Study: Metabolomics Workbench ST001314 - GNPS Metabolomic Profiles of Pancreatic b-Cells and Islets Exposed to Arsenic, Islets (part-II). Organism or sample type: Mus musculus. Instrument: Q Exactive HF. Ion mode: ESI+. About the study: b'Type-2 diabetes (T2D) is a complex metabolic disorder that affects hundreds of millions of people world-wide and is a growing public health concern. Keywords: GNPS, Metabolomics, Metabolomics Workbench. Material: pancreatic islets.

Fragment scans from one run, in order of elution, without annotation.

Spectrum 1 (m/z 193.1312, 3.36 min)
(58.0653 | 18)|(72.9372 | 27)|(84.9595 | 24)|(90.9473 | 30)|(103.9398 | 18)|(105.9583 | 27)|(116.9763 | 60)|(132.9734 | 99)|(135.0439 | 82)|(136.9532 | 16)|(146.9686 | 32)|(146.9958 | 18)|(147.9660 | 37)|(148.9644 | 33)|(150.9819 | 44)|(159.0137 | 20)|(160.9648 | 74)|(164.9810 | 47)|(165.0080 | 20)|(165.9764 | 25)|(178.9762 | 100)|(193.1317 | 35)

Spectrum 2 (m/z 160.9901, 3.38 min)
(80.9455 | 14)|(84.9591 | 11)|(88.0210 | 9)|(92.9503 | 18)|(96.9376 | 31)|(98.9589 | 18)|(103.9386 | 9)|(114.9480 | 23)|(115.0139 | 18)|(116.9653 | 24)|(118.9635 | 16)|(129.0300 | 18)|(130.9821 | 13)|(132.9557 | 34)|(132.9772 | 25)|(133.0650 | 9)|(144.9768 | 7)|(144.9979 | 10)|(146.9731 | 18)|(146.9932 | 94)|(147.0220 | 10)|(159.0136 | 100)

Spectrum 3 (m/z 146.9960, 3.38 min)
(84.9597 | 100)|(97.0076 | 5)|(102.9701 | 19)|(106.9916 | 5)|(111.0235 | 13)|(120.9807 | 5)|(121.0269 | 6)|(125.0026 | 10)

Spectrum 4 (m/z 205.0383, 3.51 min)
(84.9599 | 11)|(133.0173 | 14)|(144.9906 | 7)|(145.9667 | 11)|(151.0276 | 6)|(163.0024 | 14)|(163.9771 | 11)|(172.9470 | 8)|(172.9840 | 11)|(175.0013 | 7)|(176.9808 | 10)|(177.0435 | 32)|(177.9561 | 21)|(186.9977 | 6)|(190.9959 | 100)|(191.9702 | 16)|(195.0544 | 6)

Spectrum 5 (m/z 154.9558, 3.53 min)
(84.9597 | 8)|(86.9540 | 8)|(86.9644 | 4)|(90.9034 | 10)|(90.9477 | 6)|(95.0082 | 5)|(99.0033 | 11)|(104.9630 | 5)|(106.9436 | 5)|(108.9590 | 5)|(113.0188 | 100)|(122.9290 | 5)|(123.0028 | 8)|(140.9402 | 10)|(141.0131 | 54)

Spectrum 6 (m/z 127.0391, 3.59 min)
(95.0084 | 6)|(99.0033 | 19)|(109.0275 | 4)|(111.0224 | 5)|(113.0188 | 100)

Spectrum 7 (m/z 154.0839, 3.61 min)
(71.9519 | 5)|(72.9372 | 5)|(84.9597 | 35)|(85.9631 | 27)|(86.9564 | 8)|(86.9653 | 4)|(90.9033 | 11)|(90.9477 | 12)|(95.0083 | 5)|(99.0033 | 9)|(102.9702 | 7)|(104.9631 | 7)|(106.9438 | 6)|(108.9587 | 8)|(111.0230 | 5)|(113.0189 | 100)|(122.9288 | 4)|(123.0027 | 7)|(136.9549 | 4)|(140.9403 | 12)|(141.0131 | 60)|(154.0872 | 5)

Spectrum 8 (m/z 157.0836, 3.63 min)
(84.9596 | 22)|(88.9525 | 100)|(92.9001 | 9)|(92.9493 | 13)|(97.0633 | 5)|(102.9700 | 7)|(106.9633 | 17)|(111.0796 | 5)|(112.9658 | 13)|(114.9708 | 13)|(115.9694 | 7)|(120.9784 | 5)|(124.9253 | 5)|(124.9734 | 8)|(128.9867 | 20)|(129.9840 | 13)|(139.0746 | 5)|(142.9375 | 11)|(143.0006 | 14)|(144.0010 | 9)|(155.0002 | 6)|(157.0818 | 94)

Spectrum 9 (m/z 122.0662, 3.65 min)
(72.9370 | 72)|(79.0541 | 90)|(85.9631 | 48)|(95.0493 | 82)|(104.0696 | 55)|(105.0334 | 100)

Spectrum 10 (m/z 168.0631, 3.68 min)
(55.9346 | 13)|(71.9291 | 18)|(72.9370 | 28)|(84.9596 | 100)|(85.9630 | 50)|(86.9542 | 17)|(89.9398 | 16)|(90.9476 | 68)|(102.9477 | 19)|(102.9699 | 18)|(104.9632 | 70)|(105.9348 | 34)|(106.9434 | 40)|(107.9500 | 17)|(108.9587 | 47)|(118.9428 | 11)|(122.9737 | 32)|(123.9452 | 26)|(125.9603 | 14)|(132.9579 | 24)|(149.9596 | 23)|(150.9685 | 32)

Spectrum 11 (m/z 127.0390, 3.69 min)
(95.0084 | 7)|(99.0032 | 22)|(109.0268 | 4)|(111.0223 | 5)|(113.0188 | 100)

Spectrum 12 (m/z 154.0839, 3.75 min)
(71.9517 | 6)|(72.9382 | 4)|(84.9597 | 35)|(85.9632 | 26)|(86.9563 | 7)|(86.9667 | 5)|(90.9033 | 10)|(90.9476 | 12)|(95.0080 | 5)|(99.0033 | 10)|(102.9705 | 7)|(103.9745 | 5)|(104.9634 | 7)|(106.9431 | 5)|(108.9584 | 8)|(111.0247 | 5)|(113.0189 | 100)|(122.9288 | 5)|(123.0030 | 8)|(140.9403 | 11)|(141.0131 | 56)|(154.0865 | 8)

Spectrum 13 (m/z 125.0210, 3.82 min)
(78.9972 | 5)|(88.9526 | 27)|(93.0132 | 10)|(97.0077 | 16)|(111.0233 | 100)

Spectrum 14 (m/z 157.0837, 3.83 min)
(78.9499 | 5)|(84.9597 | 17)|(88.9525 | 100)|(92.9002 | 10)|(92.9495 | 17)|(97.0647 | 5)|(106.9632 | 19)|(110.9588 | 4)|(112.9660 | 13)|(114.9705 | 11)|(115.9706 | 8)|(120.9803 | 5)|(124.9278 | 5)|(124.9734 | 6)|(128.9865 | 22)|(129.9860 | 11)|(138.9894 | 5)|(142.9366 | 10)|(143.0004 | 12)|(144.0015 | 8)|(155.0023 | 5)|(157.0856 | 19)

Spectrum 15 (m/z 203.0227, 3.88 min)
(84.9598 | 4)|(132.1023 | 6)|(144.9978 | 4)|(170.9904 | 17)|(174.9872 | 16)|(185.0064 | 13)|(189.0019 | 100)

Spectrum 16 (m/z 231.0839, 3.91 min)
(84.9592 | 10)|(164.9838 | 4)|(168.9736 | 6)|(170.9147 | 6)|(173.0192 | 3)|(183.9114 | 29)|(184.9686 | 8)|(188.9241 | 10)|(198.9174 | 3)|(198.9866 | 27)|(199.9427 | 13)|(201.9217 | 18)|(203.0202 | 11)|(203.9369 | 10)|(213.9163 | 4)|(213.9584 | 8)|(216.9211 | 7)|(217.0310 | 12)|(217.9523 | 23)|(219.9315 | 7)|(221.9841 | 4)|(231.0834 | 100)

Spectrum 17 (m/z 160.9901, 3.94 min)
(80.9450 | 12)|(84.9594 | 10)|(88.0211 | 10)|(92.9494 | 15)|(96.9377 | 34)|(98.9589 | 19)|(114.9484 | 27)|(115.0146 | 26)|(116.9655 | 24)|(118.9642 | 13)|(127.0344 | 11)|(129.0302 | 21)|(130.9815 | 15)|(132.9569 | 43)|(132.9813 | 21)|(133.0651 | 10)|(144.9995 | 13)|(146.9730 | 23)|(146.9935 | 98)|(147.0227 | 12)|(150.9798 | 7)|(159.0138 | 100)

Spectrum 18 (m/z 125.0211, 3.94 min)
(78.9971 | 5)|(84.0806 | 4)|(88.9529 | 26)|(93.0131 | 14)|(97.0080 | 16)|(97.0279 | 4)|(97.0643 | 5)|(106.9643 | 5)|(111.0233 | 100)

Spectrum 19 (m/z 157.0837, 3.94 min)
(78.9497 | 5)|(84.9596 | 19)|(88.9526 | 100)|(92.9006 | 9)|(92.9499 | 16)|(97.0645 | 5)|(102.9703 | 5)|(106.9632 | 20)|(110.9595 | 5)|(112.9658 | 12)|(114.9710 | 11)|(115.9708 | 7)|(120.9795 | 7)|(124.9267 | 5)|(124.9743 | 8)|(128.9866 | 19)|(129.9861 | 10)|(139.0758 | 5)|(142.9374 | 10)|(143.0005 | 15)|(143.9998 | 7)|(155.0018 | 5)

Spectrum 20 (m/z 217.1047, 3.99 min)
(80.9471 | 1)|(84.9600 | 4)|(129.0701 | 1)|(141.0211 | 1)|(154.9940 | 1)|(159.0344 | 1)|(160.9157 | 2)|(167.0007 | 2)|(173.0060 | 3)|(183.9124 | 2)|(185.0090 | 14)|(186.9694 | 2)|(188.9216 | 2)|(189.0029 | 5)|(189.0391 | 1)|(199.0241 | 4)|(202.9650 | 4)|(203.0176 | 30)|(204.0192 | 2)|(217.1046 | 100)

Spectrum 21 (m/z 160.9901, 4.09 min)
(80.9448 | 15)|(84.9597 | 10)|(88.0213 | 12)|(92.9497 | 19)|(96.9375 | 44)|(98.9582 | 16)|(103.9399 | 9)|(114.9479 | 22)|(115.0146 | 28)|(116.9650 | 24)|(118.9641 | 12)|(127.0344 | 13)|(129.0310 | 27)|(130.9819 | 15)|(132.9567 | 34)|(132.9808 | 21)|(133.0652 | 9)|(144.9981 | 12)|(146.9730 | 22)|(146.9939 | 91)|(147.0233 | 11)|(159.0135 | 100)

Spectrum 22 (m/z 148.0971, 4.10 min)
(84.9597 | 100)|(102.9700 | 18)|(111.0234 | 9)|(120.9803 | 4)|(125.0025 | 7)

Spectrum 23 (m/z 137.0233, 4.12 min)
(74.0964 | 66)|(84.9597 | 100)|(88.9524 | 43)|(96.0788 | 5)|(102.9702 | 20)|(106.9635 | 4)|(111.0235 | 12)|(114.0892 | 13)|(120.9812 | 6)

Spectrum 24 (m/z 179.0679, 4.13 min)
(56.9425 | 16)|(72.9371 | 34)|(74.9527 | 31)|(84.9595 | 61)|(90.9477 | 89)|(103.9394 | 27)|(104.9633 | 100)|(105.9572 | 17)|(118.9427 | 58)|(119.0175 | 29)|(121.9503 | 19)|(122.9739 | 41)|(132.9588 | 53)|(132.9702 | 36)|(136.9529 | 67)|(147.0221 | 21)|(147.9655 | 36)|(150.9673 | 70)|(159.0126 | 28)|(164.9494 | 28)|(165.0060 | 16)|(165.9767 | 16)

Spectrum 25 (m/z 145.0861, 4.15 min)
(56.9652 | 5)|(84.9596 | 100)|(98.9865 | 19)|(102.9702 | 18)|(116.9969 | 18)|(120.9807 | 6)|(130.9815 | 9)|(135.0078 | 15)

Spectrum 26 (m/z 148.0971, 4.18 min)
(84.9596 | 100)|(102.9700 | 18)|(111.0232 | 8)|(120.9803 | 5)|(125.0026 | 6)

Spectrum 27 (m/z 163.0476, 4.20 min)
(56.9424 | 16)|(72.9371 | 19)|(74.9527 | 29)|(86.9527 | 16)|(88.9319 | 4)|(88.9683 | 67)|(90.9476 | 17)|(100.9319 | 8)|(102.9477 | 10)|(104.9633 | 100)|(118.9426 | 17)|(119.0195 | 6)|(122.9736 | 10)|(132.9580 | 44)|(150.9683 | 22)

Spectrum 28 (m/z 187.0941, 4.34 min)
(80.9449 | 23)|(88.0214 | 6)|(98.9555 | 8)|(108.9592 | 7)|(113.0183 | 4)|(116.9660 | 38)|(130.9816 | 16)|(131.9531 | 15)|(140.9400 | 6)|(141.0138 | 11)|(144.0136 | 5)|(144.9613 | 11)|(144.9977 | 36)|(146.9765 | 6)|(154.9849 | 13)|(159.0134 | 6)|(159.9843 | 20)|(172.9919 | 100)|(173.9929 | 7)|(187.0930 | 37)

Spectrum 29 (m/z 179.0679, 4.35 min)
(72.9368 | 17)|(74.9524 | 11)|(84.9596 | 32)|(90.9475 | 44)|(103.9394 | 11)|(104.9631 | 46)|(118.9427 | 31)|(119.0182 | 22)|(121.9493 | 9)|(122.9739 | 18)|(132.9584 | 23)|(132.9704 | 17)|(136.9531 | 34)|(146.9942 | 10)|(147.0216 | 11)|(147.9655 | 16)|(150.9675 | 32)|(159.0141 | 16)|(160.9626 | 9)|(164.9483 | 12)|(165.9752 | 9)|(179.0644 | 100)

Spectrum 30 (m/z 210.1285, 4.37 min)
(122.0898 | 4)|(148.1055 | 8)|(149.0787 | 13)|(150.0849 | 51)|(151.0909 | 24)|(163.1168 | 5)|(164.1236 | 5)|(191.0891 | 27)|(192.0953 | 100)|(193.1013 | 47)

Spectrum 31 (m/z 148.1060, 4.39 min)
(84.9597 | 19)|(102.9703 | 2)|(111.0230 | 1)|(120.0883 | 1)|(121.0825 | 13)|(146.0922 | 1)|(148.1056 | 100)

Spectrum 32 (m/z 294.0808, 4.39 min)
(56.9650 | 6)|(84.9597 | 6)|(178.0476 | 7)|(179.0538 | 6)|(196.0584 | 5)|(197.0649 | 5)|(219.0736 | 5)|(220.0807 | 6)|(247.0696 | 5)|(248.0766 | 10)|(265.0795 | 40)|(266.0858 | 100)|(267.0894 | 5)|(283.0904 | 14)|(284.0963 | 35)|(294.0811 | 7)

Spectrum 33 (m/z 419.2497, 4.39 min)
(149.0789 | 5)|(150.0851 | 20)|(151.0912 | 10)|(191.0893 | 25)|(192.0955 | 100)|(193.1015 | 49)|(210.1283 | 67)|(211.1318 | 4)

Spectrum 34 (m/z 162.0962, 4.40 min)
(56.9425 | 12)|(72.9371 | 23)|(74.9528 | 26)|(86.9526 | 16)|(88.9684 | 63)|(90.9477 | 18)|(99.9353 | 9)|(100.9318 | 8)|(102.9476 | 10)|(104.9633 | 100)|(105.9347 | 24)|(118.9428 | 20)|(122.9741 | 9)|(123.0964 | 12)|(132.9581 | 37)|(133.0844 | 8)|(134.0902 | 14)|(136.1057 | 61)|(137.1118 | 80)|(145.0836 | 10)|(146.0900 | 12)|(150.9688 | 22)

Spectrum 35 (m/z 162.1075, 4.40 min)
(84.9596 | 47)|(88.9522 | 3)|(98.9864 | 2)|(102.9691 | 14)|(116.9982 | 2)|(120.9794 | 5)|(132.0776 | 4)|(133.0840 | 7)|(134.0910 | 9)|(135.0986 | 44)|(136.1058 | 42)|(144.0771 | 4)|(145.0839 | 6)|(146.0902 | 2)|(148.9729 | 3)|(162.1089 | 100)

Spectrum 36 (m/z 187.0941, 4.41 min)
(80.9450 | 22)|(88.0215 | 7)|(98.9558 | 7)|(106.9429 | 4)|(108.9593 | 6)|(113.0191 | 6)|(116.9661 | 42)|(130.9818 | 18)|(131.9536 | 18)|(141.0138 | 12)|(144.0132 | 4)|(144.9608 | 12)|(144.9971 | 37)|(146.9762 | 7)|(154.9855 | 13)|(159.0130 | 5)|(159.9850 | 17)|(172.9921 | 100)|(173.9935 | 6)|(187.0933 | 47)

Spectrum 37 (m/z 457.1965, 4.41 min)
(56.9649 | 6)|(178.0478 | 9)|(179.0533 | 7)|(196.0580 | 7)|(219.0744 | 8)|(220.0808 | 5)|(221.0887 | 6)|(247.0679 | 7)|(248.0761 | 11)|(264.0734 | 6)|(265.0791 | 63)|(266.0852 | 100)|(267.0910 | 32)|(283.0898 | 19)|(284.0956 | 33)|(285.1000 | 11)|(321.0908 | 7)|(411.1679 | 10)|(412.1742 | 8)|(438.1562 | 13)|(439.1629 | 14)|(455.1826 | 16)

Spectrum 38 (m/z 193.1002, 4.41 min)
(84.9596 | 6)|(123.0952 | 5)|(124.0997 | 12)|(148.1045 | 6)|(149.1099 | 4)|(150.0846 | 12)|(150.1147 | 20)|(151.0908 | 31)|(152.0939 | 100)|(175.0878 | 5)

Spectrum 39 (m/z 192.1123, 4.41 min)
(122.0899 | 16)|(148.1055 | 19)|(150.0849 | 100)|(151.0907 | 20)

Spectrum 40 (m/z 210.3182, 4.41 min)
(122.0897 | 4)|(148.1057 | 7)|(149.0787 | 13)|(149.1109 | 4)|(150.0850 | 49)|(151.0907 | 23)|(163.1164 | 5)|(164.1236 | 4)|(191.0891 | 24)|(192.0953 | 100)|(193.1012 | 51)

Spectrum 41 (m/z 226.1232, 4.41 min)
(134.0899 | 11)|(135.0959 | 6)|(136.0697 | 6)|(161.1036 | 5)|(162.0836 | 25)|(163.0901 | 12)|(179.1114 | 51)|(180.1176 | 100)|(181.1242 | 4)|(226.1231 | 58)

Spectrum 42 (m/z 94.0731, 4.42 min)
(62.0314 | 5)|(87.8660 | 5)|(94.0728 | 100)

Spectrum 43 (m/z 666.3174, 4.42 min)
(191.0904 | 8)|(192.0941 | 21)|(193.1009 | 12)|(210.1277 | 17)|(248.0764 | 13)|(264.0713 | 6)|(265.0780 | 51)|(266.0850 | 76)|(267.0917 | 32)|(283.0915 | 15)|(284.0944 | 20)|(285.1030 | 6)|(321.0888 | 10)|(371.7673 | 6)|(411.1657 | 10)|(416.3076 | 8)|(416.4252 | 7)|(439.1674 | 9)|(455.1814 | 23)|(456.1891 | 73)|(457.1955 | 100)|(458.1936 | 11)

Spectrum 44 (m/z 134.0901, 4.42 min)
(84.9596 | 100)|(102.9701 | 10)|(134.0902 | 40)

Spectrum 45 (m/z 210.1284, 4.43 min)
(148.1051 | 6)|(149.0792 | 12)|(150.0852 | 43)|(151.0912 | 21)|(164.1239 | 5)|(191.0895 | 26)|(192.0955 | 100)|(193.1017 | 48)

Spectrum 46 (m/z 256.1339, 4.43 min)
(84.9598 | 17)|(124.0908 | 12)|(125.0991 | 8)|(135.0965 | 12)|(150.0850 | 100)|(151.0913 | 46)|(162.1085 | 15)|(180.1180 | 8)|(183.9130 | 7)|(196.9215 | 13)|(200.9181 | 10)|(208.1134 | 30)|(209.1192 | 6)|(214.9319 | 15)|(216.9120 | 15)|(224.1064 | 7)|(224.9203 | 7)|(225.1153 | 7)|(234.9253 | 10)|(241.9339 | 8)|(242.9289 | 70)|(256.1348 | 10)

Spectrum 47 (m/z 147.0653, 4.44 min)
(84.9596 | 97)|(88.0756 | 100)|(119.0825 | 66)|(120.0756 | 76)|(120.0903 | 66)|(121.0949 | 69)|(132.9574 | 32)|(147.0669 | 48)

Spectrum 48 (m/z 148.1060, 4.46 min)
(84.9596 | 100)|(102.9700 | 15)|(111.0232 | 8)|(121.0831 | 5)|(125.0026 | 5)|(148.1057 | 27)

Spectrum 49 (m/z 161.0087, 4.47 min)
(80.9448 | 11)|(88.0216 | 11)|(92.9497 | 18)|(96.9376 | 43)|(98.9583 | 10)|(103.9394 | 9)|(114.9484 | 30)|(115.0147 | 41)|(116.9651 | 27)|(118.9613 | 10)|(127.0352 | 17)|(129.0306 | 36)|(130.9824 | 16)|(132.9569 | 46)|(132.9806 | 21)|(133.0254 | 10)|(144.9980 | 10)|(146.9731 | 29)|(146.9939 | 86)|(147.0228 | 16)|(159.0134 | 100)|(161.0103 | 57)

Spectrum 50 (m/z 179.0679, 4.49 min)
(72.9370 | 15)|(74.9525 | 12)|(84.9595 | 24)|(90.9476 | 41)|(103.9385 | 14)|(104.9633 | 46)|(118.9425 | 24)|(119.0184 | 19)|(121.9498 | 8)|(122.9738 | 17)|(132.9585 | 25)|(132.9986 | 7)|(136.9531 | 27)|(146.9945 | 12)|(147.0201 | 8)|(147.9669 | 14)|(150.9670 | 25)|(159.0129 | 15)|(160.9650 | 7)|(164.9484 | 8)|(165.9759 | 7)|(179.0644 | 100)

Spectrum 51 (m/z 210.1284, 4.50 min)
(148.1052 | 7)|(149.0787 | 12)|(150.0849 | 48)|(151.0909 | 21)|(163.1168 | 5)|(164.1230 | 5)|(191.0892 | 25)|(192.0954 | 100)|(193.1014 | 47)

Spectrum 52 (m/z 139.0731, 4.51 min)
(74.0964 | 97)|(84.9597 | 100)|(88.9525 | 45)|(93.0687 | 4)|(96.0783 | 7)|(102.9700 | 23)|(106.9624 | 8)|(111.0227 | 13)|(112.9663 | 5)|(114.0888 | 20)|(120.9808 | 6)|(125.0399 | 4)|(139.0743 | 5)

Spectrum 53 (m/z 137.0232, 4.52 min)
(74.0965 | 55)|(84.9597 | 100)|(88.9526 | 50)|(96.0785 | 4)|(102.9701 | 21)|(106.9628 | 7)|(111.0237 | 15)|(112.9659 | 4)|(114.0892 | 11)|(120.9811 | 8)

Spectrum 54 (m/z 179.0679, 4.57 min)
(72.9370 | 41)|(74.9520 | 33)|(84.9597 | 71)|(86.9539 | 19)|(90.9474 | 91)|(103.9385 | 29)|(104.9633 | 100)|(108.9580 | 18)|(118.9425 | 71)|(119.0181 | 52)|(122.9737 | 39)|(132.9582 | 56)|(136.9527 | 63)|(146.9934 | 29)|(147.0205 | 26)|(147.9649 | 30)|(148.9636 | 18)|(150.9678 | 57)|(159.0133 | 37)|(164.9465 | 27)|(164.9793 | 17)|(165.0065 | 18)

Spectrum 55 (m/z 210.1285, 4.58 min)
(145.9661 | 4)|(148.1056 | 7)|(149.0787 | 12)|(150.0850 | 48)|(151.0911 | 21)|(163.1172 | 5)|(164.1240 | 4)|(191.0892 | 27)|(192.0956 | 100)|(193.1015 | 48)

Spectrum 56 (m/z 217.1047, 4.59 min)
(84.9596 | 2)|(141.0215 | 2)|(144.9963 | 2)|(154.9953 | 2)|(155.0700 | 2)|(170.9902 | 3)|(173.0062 | 6)|(185.0087 | 14)|(186.9685 | 2)|(187.0196 | 2)|(189.0030 | 6)|(199.0226 | 2)|(202.9641 | 5)|(203.0176 | 37)|(217.1044 | 100)

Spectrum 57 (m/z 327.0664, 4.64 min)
(98.9841 | 23)|(174.9924 | 6)|(213.0081 | 100)|(214.0090 | 4)|(327.0659 | 91)

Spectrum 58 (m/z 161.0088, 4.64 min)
(80.9454 | 13)|(84.9595 | 11)|(88.0210 | 12)|(92.9500 | 15)|(96.9377 | 48)|(103.9396 | 11)|(114.9483 | 31)|(115.0148 | 50)|(116.9653 | 25)|(118.9646 | 15)|(127.0347 | 18)|(129.0308 | 40)|(130.9818 | 16)|(132.9573 | 44)|(132.9810 | 17)|(133.0646 | 11)|(144.9982 | 13)|(146.9732 | 28)|(146.9937 | 92)|(147.0213 | 14)|(159.0136 | 100)|(161.0103 | 55)

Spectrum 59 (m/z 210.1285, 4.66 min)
(122.0903 | 5)|(145.9661 | 8)|(148.1062 | 7)|(149.0795 | 12)|(150.0849 | 46)|(150.9694 | 4)|(151.0403 | 7)|(151.0912 | 21)|(163.1174 | 4)|(163.9781 | 8)|(164.1226 | 4)|(191.0892 | 25)|(192.0957 | 100)|(193.1015 | 45)

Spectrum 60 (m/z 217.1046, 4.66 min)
(84.9594 | 3)|(141.0216 | 2)|(154.9951 | 3)|(159.0332 | 2)|(170.9898 | 2)|(173.0067 | 5)|(185.0083 | 15)|(186.9699 | 3)|(187.0172 | 2)|(189.0011 | 8)|(199.0236 | 3)|(202.9643 | 5)|(203.0177 | 44)|(217.1046 | 100)

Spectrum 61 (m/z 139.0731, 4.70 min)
(74.0964 | 100)|(84.9597 | 98)|(88.9524 | 43)|(96.0789 | 7)|(97.0074 | 4)|(97.0650 | 4)|(102.9698 | 17)|(106.9636 | 5)|(111.0235 | 12)|(114.0888 | 21)|(120.9809 | 7)|(125.0384 | 5)

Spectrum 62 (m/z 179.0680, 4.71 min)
(72.9371 | 14)|(74.9524 | 8)|(84.9597 | 27)|(86.9545 | 7)|(90.9475 | 30)|(103.9393 | 9)|(104.9632 | 36)|(108.9581 | 7)|(118.9435 | 22)|(119.0181 | 17)|(122.9745 | 14)|(132.9588 | 19)|(136.9538 | 21)|(146.9941 | 8)|(147.0193 | 8)|(147.9654 | 10)|(150.9678 | 22)|(151.0088 | 7)|(159.0128 | 12)|(164.9488 | 9)|(165.9763 | 7)|(179.0651 | 100)

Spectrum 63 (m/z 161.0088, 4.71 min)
(80.9454 | 13)|(88.0215 | 10)|(92.9497 | 14)|(96.9378 | 43)|(98.9585 | 13)|(103.9395 | 12)|(114.9485 | 28)|(115.0144 | 44)|(116.9657 | 29)|(118.9643 | 13)|(127.0346 | 19)|(129.0309 | 41)|(130.9825 | 12)|(132.9574 | 48)|(132.9805 | 16)|(133.0258 | 11)|(144.9986 | 10)|(146.9732 | 28)|(146.9938 | 93)|(147.0229 | 13)|(159.0136 | 100)|(161.0100 | 50)
